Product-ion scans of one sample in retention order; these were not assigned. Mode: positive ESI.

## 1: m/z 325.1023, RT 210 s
│ # │ m/z │ relative abundance │
│ 1 │ 174.045 │ 100 │

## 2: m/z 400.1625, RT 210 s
│ # │ m/z │ relative abundance │
│ 1 │ 109.928 │ 4 │
│ 2 │ 136.067 │ 22 │
│ 3 │ 138.051 │ 4 │
│ 4 │ 174.045 │ 100 │
│ 5 │ 198.982 │ 4 │
│ 6 │ 214.962 │ 4 │
│ 7 │ 256.977 │ 9 │
│ 8 │ 257.976 │ 4 │
│ 9 │ 265.103 │ 4 │
│ 10 │ 268.127 │ 9 │
│ 11 │ 280.065 │ 4 │
│ 12 │ 290.260 │ 4 │
│ 13 │ 294.991 │ 4 │
│ 14 │ 298.919 │ 4 │

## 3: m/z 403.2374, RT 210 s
│ # │ m/z │ relative abundance │
│ 1 │ 86.109 │ 6 │
│ 2 │ 109.127 │ 6 │
│ 3 │ 172.794 │ 6 │
│ 4 │ 185.078 │ 6 │
│ 5 │ 210.985 │ 6 │
│ 6 │ 233.067 │ 6 │
│ 7 │ 250.031 │ 5 │
│ 8 │ 251.037 │ 6 │
│ 9 │ 252.185 │ 100 │
│ 10 │ 260.973 │ 12 │
│ 11 │ 268.104 │ 6 │
│ 12 │ 296.949 │ 6 │
│ 13 │ 299.831 │ 6 │
│ 14 │ 343.927 │ 6 │

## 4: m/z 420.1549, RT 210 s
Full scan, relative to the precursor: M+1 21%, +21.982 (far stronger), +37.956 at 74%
│ # │ m/z │ relative abundance │
│ 1 │ 136.064 │ 6 │
│ 2 │ 137.051 │ 100 │
│ 3 │ 152.058 │ 24 │
│ 4 │ 252.180 │ 14 │
│ 5 │ 269.109 │ 6 │

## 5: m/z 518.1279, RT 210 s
│ # │ m/z │ relative abundance │
│ 1 │ 41.947 │ 33 │
│ 2 │ 107.080 │ 33 │
│ 3 │ 137.062 │ 33 │
│ 4 │ 152.060 │ 100 │
│ 5 │ 159.073 │ 33 │
│ 6 │ 190.018 │ 33 │
│ 7 │ 234.068 │ 33 │
│ 8 │ 235.008 │ 33 │
│ 9 │ 250.025 │ 100 │
│ 10 │ 258.954 │ 33 │
│ 11 │ 266.186 │ 33 │
│ 12 │ 309.676 │ 33 │
│ 13 │ 326.067 │ 100 │
│ 14 │ 336.016 │ 33 │

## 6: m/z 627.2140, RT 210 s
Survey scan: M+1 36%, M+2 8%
│ # │ m/z │ relative abundance │
│ 1 │ 174.045 │ 100 │
│ 2 │ 325.101 │ 44 │

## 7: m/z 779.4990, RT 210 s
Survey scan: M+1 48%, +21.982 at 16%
│ # │ m/z │ relative abundance │
│ 1 │ 139.971 │ 7 │
│ 2 │ 174.043 │ 20 │
│ 3 │ 184.075 │ 20 │
│ 4 │ 233.838 │ 13 │
│ 5 │ 282.216 │ 7 │
│ 6 │ 325.101 │ 20 │
│ 7 │ 528.638 │ 7 │
│ 8 │ 553.544 │ 7 │
│ 9 │ 600.489 │ 7 │
│ 10 │ 602.416 │ 7 │
│ 11 │ 630.860 │ 7 │
│ 12 │ 701.506 │ 38 │
│ 13 │ 735.494 │ 13 │
│ 14 │ 779.488 │ 100 │

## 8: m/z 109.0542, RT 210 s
│ # │ m/z │ relative abundance │
│ 1 │ 41.044 │ 86 │
│ 2 │ 42.041 │ 86 │
│ 3 │ 43.994 │ 86 │
│ 4 │ 45.919 │ 86 │
│ 5 │ 48.003 │ 86 │
│ 6 │ 54.035 │ 86 │
│ 7 │ 54.900 │ 86 │
│ 8 │ 55.025 │ 100 │
│ 9 │ 56.012 │ 86 │
│ 10 │ 57.922 │ 86 │
│ 11 │ 60.907 │ 86 │
│ 12 │ 61.081 │ 86 │
│ 13 │ 90.944 │ 100 │
│ 14 │ 97.129 │ 100 │

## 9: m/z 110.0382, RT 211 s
│ # │ m/z │ relative abundance │
│ 1 │ 42.033 │ 43 │
│ 2 │ 43.030 │ 50 │
│ 3 │ 44.903 │ 43 │
│ 4 │ 45.073 │ 43 │
│ 5 │ 46.991 │ 43 │
│ 6 │ 47.904 │ 43 │
│ 7 │ 55.033 │ 43 │
│ 8 │ 56.052 │ 100 │
│ 9 │ 58.017 │ 43 │
│ 10 │ 66.033 │ 50 │
│ 11 │ 82.041 │ 50 │
│ 12 │ 83.058 │ 50 │
│ 13 │ 108.086 │ 50 │
│ 14 │ 110.039 │ 50 │

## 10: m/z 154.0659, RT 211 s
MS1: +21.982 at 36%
│ # │ m/z │ relative abundance │
│ 1 │ 43.031 │ 20 │
│ 2 │ 44.023 │ 20 │
│ 3 │ 51.007 │ 17 │
│ 4 │ 68.024 │ 20 │
│ 5 │ 70.040 │ 40 │
│ 6 │ 81.058 │ 20 │
│ 7 │ 95.038 │ 20 │
│ 8 │ 107.035 │ 40 │
│ 9 │ 110.035 │ 20 │
│ 10 │ 111.093 │ 40 │
│ 11 │ 112.046 │ 60 │
│ 12 │ 136.036 │ 20 │
│ 13 │ 137.037 │ 100 │
│ 14 │ 154.068 │ 60 │

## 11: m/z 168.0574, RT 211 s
│ # │ m/z │ relative abundance │
│ 1 │ 45.034 │ 26 │
│ 2 │ 67.053 │ 53 │
│ 3 │ 69.008 │ 26 │
│ 4 │ 79.055 │ 26 │
│ 5 │ 84.996 │ 26 │
│ 6 │ 94.067 │ 100 │
│ 7 │ 106.069 │ 26 │
│ 8 │ 112.064 │ 26 │
│ 9 │ 122.070 │ 40 │
│ 10 │ 123.033 │ 40 │
│ 11 │ 125.115 │ 26 │
│ 12 │ 137.049 │ 26 │
│ 13 │ 140.056 │ 26 │
│ 14 │ 150.063 │ 76 │

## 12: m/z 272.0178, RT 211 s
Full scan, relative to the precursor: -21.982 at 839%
│ # │ m/z │ relative abundance │
│ 1 │ 53.042 │ 25 │
│ 2 │ 75.027 │ 50 │
│ 3 │ 84.884 │ 25 │
│ 4 │ 85.030 │ 25 │
│ 5 │ 87.047 │ 25 │
│ 6 │ 93.069 │ 25 │
│ 7 │ 98.969 │ 25 │
│ 8 │ 122.029 │ 25 │
│ 9 │ 125.938 │ 25 │
│ 10 │ 154.905 │ 25 │
│ 11 │ 168.008 │ 50 │
│ 12 │ 172.948 │ 25 │
│ 13 │ 178.991 │ 25 │
│ 14 │ 190.016 │ 100 │

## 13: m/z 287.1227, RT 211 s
│ # │ m/z │ relative abundance │
│ 1 │ 136.065 │ 100 │
│ 2 │ 152.058 │ 47 │

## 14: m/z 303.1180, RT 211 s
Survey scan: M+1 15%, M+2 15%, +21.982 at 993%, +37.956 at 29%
│ # │ m/z │ relative abundance │
│ 1 │ 135.031 │ 5 │
│ 2 │ 152.062 │ 100 │

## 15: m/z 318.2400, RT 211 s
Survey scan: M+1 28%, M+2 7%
│ # │ m/z │ relative abundance │
│ 1 │ 85.035 │ 22 │
│ 2 │ 97.106 │ 4 │
│ 3 │ 98.982 │ 9 │
│ 4 │ 110.039 │ 4 │
│ 5 │ 111.119 │ 4 │
│ 6 │ 135.033 │ 13 │
│ 7 │ 139.118 │ 4 │
│ 8 │ 150.055 │ 9 │
│ 9 │ 152.064 │ 100 │
│ 10 │ 155.057 │ 9 │
│ 11 │ 167.086 │ 9 │
│ 12 │ 167.935 │ 9 │
│ 13 │ 213.978 │ 9 │
│ 14 │ 256.983 │ 9 │

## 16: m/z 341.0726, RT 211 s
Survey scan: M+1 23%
│ # │ m/z │ relative abundance │
│ 1 │ 73.076 │ 15 │
│ 2 │ 154.935 │ 8 │
│ 3 │ 190.020 │ 100 │
│ 4 │ 196.946 │ 22 │
│ 5 │ 214.958 │ 62 │
│ 6 │ 232.977 │ 8 │
│ 7 │ 241.001 │ 8 │
│ 8 │ 256.979 │ 8 │
│ 9 │ 258.983 │ 8 │

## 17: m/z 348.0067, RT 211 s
│ # │ m/z │ relative abundance │
│ 1 │ 63.940 │ 20 │
│ 2 │ 98.984 │ 100 │
│ 3 │ 152.067 │ 40 │
│ 4 │ 154.131 │ 20 │
│ 5 │ 172.172 │ 20 │
│ 6 │ 190.018 │ 40 │
│ 7 │ 196.948 │ 40 │
│ 8 │ 214.964 │ 60 │
│ 9 │ 238.976 │ 20 │
│ 10 │ 244.004 │ 20 │
│ 11 │ 256.977 │ 20 │
│ 12 │ 269.978 │ 40 │
│ 13 │ 287.990 │ 60 │
│ 14 │ 348.005 │ 40 │

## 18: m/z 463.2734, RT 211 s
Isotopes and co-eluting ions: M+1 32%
│ # │ m/z │ relative abundance │
│ 1 │ 70.069 │ 100 │
│ 2 │ 217.148 │ 100 │
│ 3 │ 235.122 │ 50 │
│ 4 │ 245.135 │ 50 │
│ 5 │ 266.767 │ 50 │
│ 6 │ 332.175 │ 100 │
│ 7 │ 341.022 │ 100 │
│ 8 │ 342.029 │ 100 │
│ 9 │ 345.020 │ 50 │
│ 10 │ 347.088 │ 50 │
│ 11 │ 403.062 │ 50 │
│ 12 │ 415.174 │ 50 │
│ 13 │ 430.094 │ 50 │
│ 14 │ 463.268 │ 50 │

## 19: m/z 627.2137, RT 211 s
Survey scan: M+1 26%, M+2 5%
│ # │ m/z │ relative abundance │
│ 1 │ 174.043 │ 100 │
│ 2 │ 325.103 │ 46 │

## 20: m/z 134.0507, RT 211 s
│ # │ m/z │ relative abundance │
│ 1 │ 40.981 │ 6 │
│ 2 │ 42.034 │ 6 │
│ 3 │ 43.018 │ 6 │
│ 4 │ 44.050 │ 7 │
│ 5 │ 44.971 │ 7 │
│ 6 │ 46.068 │ 7 │
│ 7 │ 47.939 │ 6 │
│ 8 │ 49.925 │ 6 │
│ 9 │ 55.021 │ 7 │
│ 10 │ 57.987 │ 14 │
│ 11 │ 58.997 │ 51 │
│ 12 │ 61.011 │ 14 │
│ 13 │ 86.988 │ 14 │
│ 14 │ 88.022 │ 100 │

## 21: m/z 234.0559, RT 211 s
│ # │ m/z │ relative abundance │
│ 1 │ 45.033 │ 50 │
│ 2 │ 46.065 │ 100 │
│ 3 │ 47.068 │ 50 │
│ 4 │ 55.056 │ 75 │
│ 5 │ 83.051 │ 75 │
│ 6 │ 88.021 │ 50 │
│ 7 │ 89.065 │ 50 │
│ 8 │ 101.068 │ 50 │
│ 9 │ 111.051 │ 75 │
│ 10 │ 123.064 │ 50 │
│ 11 │ 125.019 │ 50 │
│ 12 │ 150.131 │ 50 │
│ 13 │ 155.073 │ 100 │
│ 14 │ 191.165 │ 75 │

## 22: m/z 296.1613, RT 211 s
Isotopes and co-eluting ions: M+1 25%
│ # │ m/z │ relative abundance │
│ 1 │ 45.935 │ 4 │
│ 2 │ 46.068 │ 13 │
│ 3 │ 57.031 │ 4 │
│ 4 │ 59.051 │ 9 │
│ 5 │ 77.036 │ 4 │
│ 6 │ 85.030 │ 100 │
│ 7 │ 107.049 │ 4 │
│ 8 │ 109.064 │ 4 │
│ 9 │ 115.000 │ 4 │
│ 10 │ 134.915 │ 9 │
│ 11 │ 135.049 │ 9 │
│ 12 │ 149.029 │ 13 │
│ 13 │ 153.058 │ 9 │
│ 14 │ 173.086 │ 9 │

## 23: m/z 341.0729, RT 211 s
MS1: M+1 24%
│ # │ m/z │ relative abundance │
│ 1 │ 46.065 │ 5 │
│ 2 │ 73.076 │ 10 │
│ 3 │ 85.033 │ 5 │
│ 4 │ 98.979 │ 21 │
│ 5 │ 137.052 │ 5 │
│ 6 │ 154.952 │ 5 │
│ 7 │ 172.950 │ 10 │
│ 8 │ 190.020 │ 100 │
│ 9 │ 196.952 │ 10 │
│ 10 │ 214.962 │ 97 │
│ 11 │ 217.936 │ 10 │
│ 12 │ 232.973 │ 10 │
│ 13 │ 258.986 │ 10 │
│ 14 │ 299.029 │ 10 │

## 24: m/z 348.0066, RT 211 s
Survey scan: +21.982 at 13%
│ # │ m/z │ relative abundance │
│ 1 │ 69.012 │ 33 │
│ 2 │ 85.104 │ 33 │
│ 3 │ 98.985 │ 100 │
│ 4 │ 136.060 │ 33 │
│ 5 │ 152.062 │ 67 │
│ 6 │ 155.043 │ 33 │
│ 7 │ 158.967 │ 33 │
│ 8 │ 161.029 │ 33 │
│ 9 │ 163.061 │ 33 │
│ 10 │ 196.026 │ 67 │
│ 11 │ 204.948 │ 67 │
│ 12 │ 214.960 │ 67 │
│ 13 │ 287.990 │ 100 │
│ 14 │ 348.002 │ 67 │

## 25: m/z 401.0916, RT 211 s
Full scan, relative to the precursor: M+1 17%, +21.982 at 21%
│ # │ m/z │ relative abundance │
│ 1 │ 70.063 │ 10 │
│ 2 │ 86.107 │ 10 │
│ 3 │ 97.953 │ 10 │
│ 4 │ 98.980 │ 10 │
│ 5 │ 136.060 │ 10 │
│ 6 │ 152.057 │ 10 │
│ 7 │ 190.018 │ 10 │
│ 8 │ 250.038 │ 100 │
│ 9 │ 256.972 │ 21 │
│ 10 │ 265.110 │ 10 │
│ 11 │ 268.111 │ 21 │
│ 12 │ 290.979 │ 10 │
│ 13 │ 323.957 │ 21 │
│ 14 │ 341.064 │ 21 │

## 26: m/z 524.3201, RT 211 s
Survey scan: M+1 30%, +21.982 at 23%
│ # │ m/z │ relative abundance │
│ 1 │ 135.123 │ 7 │
│ 2 │ 265.270 │ 7 │
│ 3 │ 339.303 │ 100 │

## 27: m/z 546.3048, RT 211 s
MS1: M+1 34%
│ # │ m/z │ relative abundance │
│ 1 │ 103.044 │ 20 │
│ 2 │ 115.127 │ 20 │
│ 3 │ 125.054 │ 20 │
│ 4 │ 163.119 │ 40 │
│ 5 │ 174.029 │ 20 │
│ 6 │ 189.093 │ 20 │
│ 7 │ 203.192 │ 20 │
│ 8 │ 208.004 │ 60 │
│ 9 │ 235.293 │ 20 │
│ 10 │ 279.104 │ 20 │
│ 11 │ 339.306 │ 100 │
│ 12 │ 361.288 │ 40 │
│ 13 │ 395.045 │ 20 │
│ 14 │ 419.234 │ 20 │

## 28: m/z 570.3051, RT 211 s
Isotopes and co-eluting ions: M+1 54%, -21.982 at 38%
│ # │ m/z │ relative abundance │
│ 1 │ 81.069 │ 9 │
│ 2 │ 105.074 │ 9 │
│ 3 │ 117.068 │ 9 │
│ 4 │ 207.997 │ 9 │
│ 5 │ 239.161 │ 9 │
│ 6 │ 314.154 │ 18 │
│ 7 │ 361.293 │ 9 │
│ 8 │ 384.105 │ 9 │
│ 9 │ 385.290 │ 100 │
│ 10 │ 395.070 │ 9 │
│ 11 │ 444.995 │ 9 │
│ 12 │ 473.941 │ 9 │
│ 13 │ 478.427 │ 9 │
│ 14 │ 509.981 │ 9 │

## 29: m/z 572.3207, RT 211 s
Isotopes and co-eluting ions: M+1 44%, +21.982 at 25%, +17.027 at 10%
│ # │ m/z │ relative abundance │
│ 1 │ 83.050 │ 16 │
│ 2 │ 166.130 │ 16 │
│ 3 │ 177.126 │ 16 │
│ 4 │ 269.912 │ 16 │
│ 5 │ 344.016 │ 13 │
│ 6 │ 346.680 │ 13 │
│ 7 │ 349.272 │ 13 │
│ 8 │ 385.293 │ 31 │
│ 9 │ 387.309 │ 100 │
│ 10 │ 414.977 │ 47 │
│ 11 │ 428.932 │ 16 │
│ 12 │ 439.026 │ 16 │
│ 13 │ 463.947 │ 16 │
│ 14 │ 492.959 │ 16 │

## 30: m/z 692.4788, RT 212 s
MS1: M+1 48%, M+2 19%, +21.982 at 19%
│ # │ m/z │ relative abundance │
│ 1 │ 89.861 │ 8 │
│ 2 │ 98.945 │ 8 │
│ 3 │ 124.164 │ 8 │
│ 4 │ 160.982 │ 8 │
│ 5 │ 170.985 │ 8 │
│ 6 │ 175.951 │ 8 │
│ 7 │ 184.075 │ 42 │
│ 8 │ 199.094 │ 8 │
│ 9 │ 250.886 │ 8 │
│ 10 │ 254.247 │ 8 │
│ 11 │ 387.296 │ 15 │
│ 12 │ 415.338 │ 23 │
│ 13 │ 564.894 │ 15 │
│ 14 │ 692.480 │ 100 │

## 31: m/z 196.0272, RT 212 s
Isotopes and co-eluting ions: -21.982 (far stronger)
│ # │ m/z │ relative abundance │
│ 1 │ 45.049 │ 33 │
│ 2 │ 47.023 │ 29 │
│ 3 │ 51.960 │ 29 │
│ 4 │ 58.937 │ 29 │
│ 5 │ 60.055 │ 29 │
│ 6 │ 62.991 │ 29 │
│ 7 │ 67.981 │ 29 │
│ 8 │ 73.029 │ 33 │
│ 9 │ 73.902 │ 29 │
│ 10 │ 77.052 │ 29 │
│ 11 │ 113.960 │ 67 │
│ 12 │ 135.039 │ 33 │
│ 13 │ 152.060 │ 100 │
│ 14 │ 167.139 │ 33 │

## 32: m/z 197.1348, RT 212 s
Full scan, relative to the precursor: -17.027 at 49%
│ # │ m/z │ relative abundance │
│ 1 │ 46.065 │ 5 │
│ 2 │ 110.036 │ 18 │
│ 3 │ 135.035 │ 46 │
│ 4 │ 152.064 │ 100 │

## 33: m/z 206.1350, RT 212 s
│ # │ m/z │ relative abundance │
│ 1 │ 80.046 │ 6 │
│ 2 │ 81.073 │ 6 │
│ 3 │ 82.067 │ 6 │
│ 4 │ 82.999 │ 100 │
│ 5 │ 85.067 │ 6 │
│ 6 │ 95.052 │ 6 │
│ 7 │ 98.107 │ 11 │
│ 8 │ 109.055 │ 11 │
│ 9 │ 110.035 │ 34 │
│ 10 │ 111.004 │ 22 │
│ 11 │ 124.029 │ 42 │
│ 12 │ 135.035 │ 33 │
│ 13 │ 150.076 │ 11 │
│ 14 │ 152.062 │ 60 │

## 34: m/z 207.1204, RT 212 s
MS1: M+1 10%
│ # │ m/z │ relative abundance │
│ 1 │ 42.034 │ 8 │
│ 2 │ 79.058 │ 8 │
│ 3 │ 103.058 │ 28 │
│ 4 │ 107.052 │ 10 │
│ 5 │ 120.084 │ 100 │
│ 6 │ 131.057 │ 8 │

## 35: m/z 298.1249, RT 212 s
│ # │ m/z │ relative abundance │
│ 1 │ 98.979 │ 100 │
│ 2 │ 103.057 │ 8 │
│ 3 │ 120.084 │ 19 │
│ 4 │ 130.067 │ 5 │
│ 5 │ 131.052 │ 5 │
│ 6 │ 136.074 │ 5 │
│ 7 │ 154.938 │ 8 │
│ 8 │ 166.076 │ 36 │
│ 9 │ 172.942 │ 5 │
│ 10 │ 198.967 │ 8 │
│ 11 │ 212.987 │ 5 │
│ 12 │ 214.962 │ 15 │
│ 13 │ 256.981 │ 49 │
│ 14 │ 274.983 │ 5 │

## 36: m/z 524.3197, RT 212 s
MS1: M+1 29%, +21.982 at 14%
│ # │ m/z │ relative abundance │
│ 1 │ 81.073 │ 4 │
│ 2 │ 95.085 │ 4 │
│ 3 │ 98.978 │ 8 │
│ 4 │ 135.124 │ 4 │
│ 5 │ 256.970 │ 6 │
│ 6 │ 339.298 │ 100 │

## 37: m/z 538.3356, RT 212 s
│ # │ m/z │ relative abundance │
│ 1 │ 72.082 │ 13 │
│ 2 │ 95.074 │ 13 │
│ 3 │ 149.063 │ 13 │
│ 4 │ 155.014 │ 13 │
│ 5 │ 223.073 │ 26 │
│ 6 │ 245.195 │ 13 │
│ 7 │ 265.259 │ 13 │
│ 8 │ 281.052 │ 26 │
│ 9 │ 282.066 │ 26 │
│ 10 │ 283.051 │ 40 │
│ 11 │ 339.301 │ 100 │
│ 12 │ 353.326 │ 26 │
│ 13 │ 478.105 │ 26 │
│ 14 │ 505.140 │ 26 │

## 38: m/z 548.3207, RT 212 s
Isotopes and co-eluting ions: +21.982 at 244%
│ # │ m/z │ relative abundance │
│ 1 │ 130.130 │ 18 │
│ 2 │ 153.074 │ 18 │
│ 3 │ 214.180 │ 18 │
│ 4 │ 217.925 │ 18 │
│ 5 │ 253.014 │ 18 │
│ 6 │ 281.068 │ 18 │
│ 7 │ 322.797 │ 18 │
│ 8 │ 353.321 │ 18 │
│ 9 │ 363.307 │ 100 │
│ 10 │ 365.902 │ 18 │
│ 11 │ 406.076 │ 18 │
│ 12 │ 445.905 │ 18 │
│ 13 │ 499.659 │ 18 │
│ 14 │ 505.140 │ 18 │

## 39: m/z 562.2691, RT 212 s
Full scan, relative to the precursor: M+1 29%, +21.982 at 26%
│ # │ m/z │ relative abundance │
│ 1 │ 223.977 │ 15 │
│ 2 │ 286.161 │ 15 │
│ 3 │ 360.103 │ 13 │
│ 4 │ 362.360 │ 13 │
│ 5 │ 363.297 │ 13 │
│ 6 │ 364.409 │ 13 │
│ 7 │ 366.779 │ 13 │
│ 8 │ 436.040 │ 15 │
│ 9 │ 445.104 │ 15 │
│ 10 │ 457.233 │ 76 │
│ 11 │ 475.224 │ 100 │
│ 12 │ 477.994 │ 15 │
│ 13 │ 483.955 │ 15 │
│ 14 │ 539.457 │ 15 │

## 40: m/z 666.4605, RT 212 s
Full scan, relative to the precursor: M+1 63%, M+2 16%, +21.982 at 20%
│ # │ m/z │ relative abundance │
│ 1 │ 137.013 │ 33 │
│ 2 │ 184.077 │ 100 │
│ 3 │ 405.354 │ 29 │
│ 4 │ 406.351 │ 67 │
│ 5 │ 406.756 │ 29 │
│ 6 │ 410.378 │ 29 │
│ 7 │ 413.341 │ 29 │
│ 8 │ 413.893 │ 29 │
│ 9 │ 457.212 │ 67 │
│ 10 │ 471.447 │ 33 │
│ 11 │ 475.220 │ 33 │
│ 12 │ 579.355 │ 33 │
│ 13 │ 605.964 │ 33 │
│ 14 │ 606.909 │ 33 │

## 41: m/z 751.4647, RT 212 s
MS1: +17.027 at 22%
│ # │ m/z │ relative abundance │
│ 1 │ 158.206 │ 20 │
│ 2 │ 184.081 │ 40 │
│ 3 │ 332.847 │ 20 │
│ 4 │ 370.676 │ 20 │
│ 5 │ 414.471 │ 20 │
│ 6 │ 432.940 │ 20 │
│ 7 │ 509.540 │ 20 │
│ 8 │ 614.393 │ 20 │
│ 9 │ 631.927 │ 20 │
│ 10 │ 666.471 │ 20 │
│ 11 │ 673.488 │ 20 │
│ 12 │ 707.434 │ 20 │
│ 13 │ 716.844 │ 20 │
│ 14 │ 751.471 │ 100 │

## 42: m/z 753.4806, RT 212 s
│ # │ m/z │ relative abundance │
│ 1 │ 102.943 │ 5 │
│ 2 │ 184.081 │ 32 │
│ 3 │ 300.374 │ 5 │
│ 4 │ 510.426 │ 5 │
│ 5 │ 523.176 │ 5 │
│ 6 │ 619.881 │ 5 │
│ 7 │ 649.980 │ 5 │
│ 8 │ 666.461 │ 5 │
│ 9 │ 673.481 │ 5 │
│ 10 │ 675.514 │ 19 │
│ 11 │ 709.488 │ 14 │
│ 12 │ 719.492 │ 5 │
│ 13 │ 751.459 │ 10 │
│ 14 │ 753.487 │ 100 │

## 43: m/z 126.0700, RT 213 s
│ # │ m/z │ relative abundance │
│ 1 │ 41.010 │ 29 │
│ 2 │ 43.019 │ 29 │
│ 3 │ 44.042 │ 29 │
│ 4 │ 46.035 │ 29 │
│ 5 │ 46.954 │ 29 │
│ 6 │ 54.950 │ 29 │
│ 7 │ 56.036 │ 33 │
│ 8 │ 65.098 │ 29 │
│ 9 │ 81.045 │ 67 │
│ 10 │ 82.038 │ 33 │
│ 11 │ 84.999 │ 100 │
│ 12 │ 96.864 │ 33 │
│ 13 │ 109.041 │ 67 │
│ 14 │ 110.082 │ 33 │

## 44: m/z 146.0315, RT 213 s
│ # │ m/z │ relative abundance │
│ 1 │ 57.989 │ 12 │
│ 2 │ 58.996 │ 100 │
│ 3 │ 86.992 │ 9 │
│ 4 │ 100.025 │ 46 │

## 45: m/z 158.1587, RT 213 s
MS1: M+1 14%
│ # │ m/z │ relative abundance │
│ 1 │ 43.042 │ 20 │
│ 2 │ 44.050 │ 40 │
│ 3 │ 54.985 │ 40 │
│ 4 │ 56.966 │ 20 │
│ 5 │ 57.894 │ 20 │
│ 6 │ 58.065 │ 80 │
│ 7 │ 58.994 │ 60 │
│ 8 │ 70.069 │ 40 │
│ 9 │ 71.050 │ 20 │
│ 10 │ 72.082 │ 40 │
│ 11 │ 84.080 │ 40 │
│ 12 │ 98.979 │ 80 │
│ 13 │ 100.028 │ 100 │
│ 14 │ 130.071 │ 40 │

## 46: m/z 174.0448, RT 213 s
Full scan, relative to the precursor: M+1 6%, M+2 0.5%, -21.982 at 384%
│ # │ m/z │ relative abundance │
│ 1 │ 42.038 │ 21 │
│ 2 │ 45.047 │ 25 │
│ 3 │ 70.068 │ 25 │
│ 4 │ 72.082 │ 21 │
│ 5 │ 74.065 │ 21 │
│ 6 │ 86.096 │ 50 │
│ 7 │ 89.979 │ 25 │
│ 8 │ 96.063 │ 25 │
│ 9 │ 100.084 │ 25 │
│ 10 │ 106.007 │ 25 │
│ 11 │ 112.922 │ 25 │
│ 12 │ 130.071 │ 100 │
│ 13 │ 146.069 │ 25 │
│ 14 │ 157.080 │ 50 │

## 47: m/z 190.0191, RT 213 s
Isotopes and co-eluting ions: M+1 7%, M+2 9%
│ # │ m/z │ relative abundance │
│ 1 │ 55.054 │ 100 │
│ 2 │ 59.063 │ 50 │
│ 3 │ 69.059 │ 50 │
│ 4 │ 79.054 │ 50 │
│ 5 │ 85.077 │ 50 │
│ 6 │ 85.958 │ 43 │
│ 7 │ 86.065 │ 43 │
│ 8 │ 95.082 │ 50 │
│ 9 │ 100.082 │ 50 │
│ 10 │ 140.924 │ 50 │
│ 11 │ 145.080 │ 100 │
│ 12 │ 155.061 │ 50 │
│ 13 │ 172.064 │ 50 │
│ 14 │ 173.083 │ 50 │

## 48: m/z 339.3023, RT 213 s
│ # │ m/z │ relative abundance │
│ 1 │ 98.979 │ 24 │
│ 2 │ 152.062 │ 28 │
│ 3 │ 256.970 │ 100 │
│ 4 │ 274.983 │ 5 │

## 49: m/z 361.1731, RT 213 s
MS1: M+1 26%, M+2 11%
│ # │ m/z │ relative abundance │
│ 1 │ 98.978 │ 5 │
│ 2 │ 111.050 │ 5 │
│ 3 │ 131.908 │ 5 │
│ 4 │ 136.062 │ 5 │
│ 5 │ 152.057 │ 5 │
│ 6 │ 174.044 │ 100 │
│ 7 │ 198.981 │ 10 │
│ 8 │ 210.121 │ 14 │
│ 9 │ 214.960 │ 10 │
│ 10 │ 218.929 │ 5 │
│ 11 │ 220.915 │ 5 │
│ 12 │ 240.999 │ 5 │
│ 13 │ 242.984 │ 5 │
│ 14 │ 256.979 │ 19 │

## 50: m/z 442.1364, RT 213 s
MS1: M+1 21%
│ # │ m/z │ relative abundance │
│ 1 │ 159.031 │ 35 │
│ 2 │ 174.042 │ 100 │
│ 3 │ 256.977 │ 4 │
│ 4 │ 258.973 │ 4 │
│ 5 │ 291.078 │ 19 │
│ 6 │ 383.051 │ 4 │

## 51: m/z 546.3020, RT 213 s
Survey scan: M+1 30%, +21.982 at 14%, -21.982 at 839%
│ # │ m/z │ relative abundance │
│ 1 │ 61.978 │ 14 │
│ 2 │ 129.057 │ 14 │
│ 3 │ 159.045 │ 14 │
│ 4 │ 174.047 │ 28 │
│ 5 │ 208.006 │ 100 │
│ 6 │ 256.968 │ 14 │
│ 7 │ 325.897 │ 14 │
│ 8 │ 339.299 │ 55 │
│ 9 │ 361.296 │ 28 │
│ 10 │ 369.979 │ 14 │
│ 11 │ 425.908 │ 14 │
│ 12 │ 445.950 │ 14 │
│ 13 │ 516.292 │ 28 │
│ 14 │ 546.295 │ 28 │

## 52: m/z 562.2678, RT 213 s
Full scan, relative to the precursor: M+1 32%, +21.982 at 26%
│ # │ m/z │ relative abundance │
│ 1 │ 75.042 │ 7 │
│ 2 │ 115.976 │ 7 │
│ 3 │ 135.990 │ 7 │
│ 4 │ 207.998 │ 7 │
│ 5 │ 214.825 │ 7 │
│ 6 │ 320.654 │ 7 │
│ 7 │ 361.275 │ 13 │
│ 8 │ 401.189 │ 7 │
│ 9 │ 417.165 │ 7 │
│ 10 │ 425.342 │ 7 │
│ 11 │ 431.895 │ 7 │
│ 12 │ 457.221 │ 63 │
│ 13 │ 475.233 │ 100 │
│ 14 │ 544.260 │ 13 │

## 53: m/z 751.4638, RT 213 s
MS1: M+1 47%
│ # │ m/z │ relative abundance │
│ 1 │ 184.078 │ 100 │
│ 2 │ 204.850 │ 25 │
│ 3 │ 277.737 │ 25 │
│ 4 │ 317.356 │ 25 │
│ 5 │ 331.910 │ 25 │
│ 6 │ 346.047 │ 25 │
│ 7 │ 363.409 │ 25 │
│ 8 │ 410.228 │ 25 │
│ 9 │ 448.682 │ 25 │
│ 10 │ 457.212 │ 25 │
│ 11 │ 470.326 │ 25 │
│ 12 │ 475.252 │ 25 │
│ 13 │ 533.277 │ 25 │
│ 14 │ 673.482 │ 50 │

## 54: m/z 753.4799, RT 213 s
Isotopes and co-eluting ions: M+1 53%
│ # │ m/z │ relative abundance │
│ 1 │ 184.083 │ 16 │
│ 2 │ 286.704 │ 3 │
│ 3 │ 317.351 │ 3 │
│ 4 │ 351.124 │ 3 │
│ 5 │ 404.275 │ 3 │
│ 6 │ 410.031 │ 3 │
│ 7 │ 448.247 │ 3 │
│ 8 │ 514.712 │ 3 │
│ 9 │ 650.418 │ 6 │
│ 10 │ 666.432 │ 6 │
│ 11 │ 675.504 │ 16 │
│ 12 │ 709.496 │ 6 │
│ 13 │ 751.479 │ 13 │
│ 14 │ 753.480 │ 100 │

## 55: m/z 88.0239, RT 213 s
│ # │ m/z │ relative abundance │
│ 1 │ 40.964 │ 29 │
│ 2 │ 41.905 │ 29 │
│ 3 │ 43.019 │ 33 │
│ 4 │ 44.051 │ 33 │
│ 5 │ 49.962 │ 29 │
│ 6 │ 50.954 │ 29 │
│ 7 │ 55.030 │ 29 │
│ 8 │ 57.988 │ 67 │
│ 9 │ 58.998 │ 100 │
│ 10 │ 61.018 │ 29 │
│ 11 │ 70.067 │ 29 │
│ 12 │ 71.062 │ 29 │
│ 13 │ 72.033 │ 29 │
│ 14 │ 80.906 │ 33 │

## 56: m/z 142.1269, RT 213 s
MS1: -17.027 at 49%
│ # │ m/z │ relative abundance │
│ 1 │ 41.040 │ 33 │
│ 2 │ 44.010 │ 33 │
│ 3 │ 55.057 │ 67 │
│ 4 │ 56.981 │ 67 │
│ 5 │ 70.906 │ 33 │
│ 6 │ 71.095 │ 33 │
│ 7 │ 73.951 │ 67 │
│ 8 │ 79.059 │ 33 │
│ 9 │ 80.053 │ 100 │
│ 10 │ 81.049 │ 33 │
│ 11 │ 83.000 │ 33 │
│ 12 │ 83.999 │ 67 │
│ 13 │ 100.115 │ 33 │
│ 14 │ 100.979 │ 100 │

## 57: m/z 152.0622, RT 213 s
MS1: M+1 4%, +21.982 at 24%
│ # │ m/z │ relative abundance │
│ 1 │ 43.030 │ 5 │
│ 2 │ 55.030 │ 5 │
│ 3 │ 82.041 │ 5 │
│ 4 │ 107.039 │ 4 │
│ 5 │ 110.038 │ 46 │
│ 6 │ 135.035 │ 100 │
│ 7 │ 152.061 │ 13 │

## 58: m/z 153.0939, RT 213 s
│ # │ m/z │ relative abundance │
│ 1 │ 43.029 │ 5 │
│ 2 │ 55.031 │ 10 │
│ 3 │ 79.054 │ 5 │
│ 4 │ 80.029 │ 5 │
│ 5 │ 81.029 │ 5 │
│ 6 │ 82.045 │ 5 │
│ 7 │ 83.045 │ 5 │
│ 8 │ 93.013 │ 5 │
│ 9 │ 107.036 │ 8 │
│ 10 │ 108.045 │ 5 │
│ 11 │ 110.038 │ 45 │
│ 12 │ 111.041 │ 32 │
│ 13 │ 135.035 │ 70 │
│ 14 │ 136.038 │ 100 │

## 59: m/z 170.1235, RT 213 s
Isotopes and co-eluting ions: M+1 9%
│ # │ m/z │ relative abundance │
│ 1 │ 44.014 │ 11 │
│ 2 │ 55.055 │ 100 │
│ 3 │ 56.963 │ 11 │
│ 4 │ 57.071 │ 16 │
│ 5 │ 67.055 │ 11 │
│ 6 │ 69.072 │ 11 │
│ 7 │ 70.066 │ 16 │
│ 8 │ 79.059 │ 38 │
│ 9 │ 81.072 │ 16 │
│ 10 │ 83.086 │ 27 │
│ 11 │ 86.061 │ 16 │
│ 12 │ 91.057 │ 11 │
│ 13 │ 93.060 │ 16 │
│ 14 │ 97.102 │ 16 │

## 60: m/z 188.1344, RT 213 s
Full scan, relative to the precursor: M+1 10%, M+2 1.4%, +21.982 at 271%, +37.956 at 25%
│ # │ m/z │ relative abundance │
│ 1 │ 55.055 │ 100 │
│ 2 │ 57.071 │ 41 │
│ 3 │ 67.054 │ 23 │
│ 4 │ 69.072 │ 15 │
│ 5 │ 72.082 │ 12 │
│ 6 │ 79.056 │ 49 │
│ 7 │ 81.072 │ 21 │
│ 8 │ 83.087 │ 72 │
│ 9 │ 86.064 │ 12 │
│ 10 │ 97.103 │ 64 │
│ 11 │ 100.113 │ 18 │
│ 12 │ 107.090 │ 36 │
│ 13 │ 124.112 │ 18 │
│ 14 │ 125.101 │ 25 │

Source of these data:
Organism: Homo sapiens
Instrument: ABI Sciex 6600 TripleTOF
This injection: material: breast cancer cells; genotype: YEATS7 knockdown; strain: MCF-7; sample source: MCF-7 cell; chromatography: Reversed phase; ACQUITY UPLC BEH Amide (100 x 2.1mm,1.7um)
Project: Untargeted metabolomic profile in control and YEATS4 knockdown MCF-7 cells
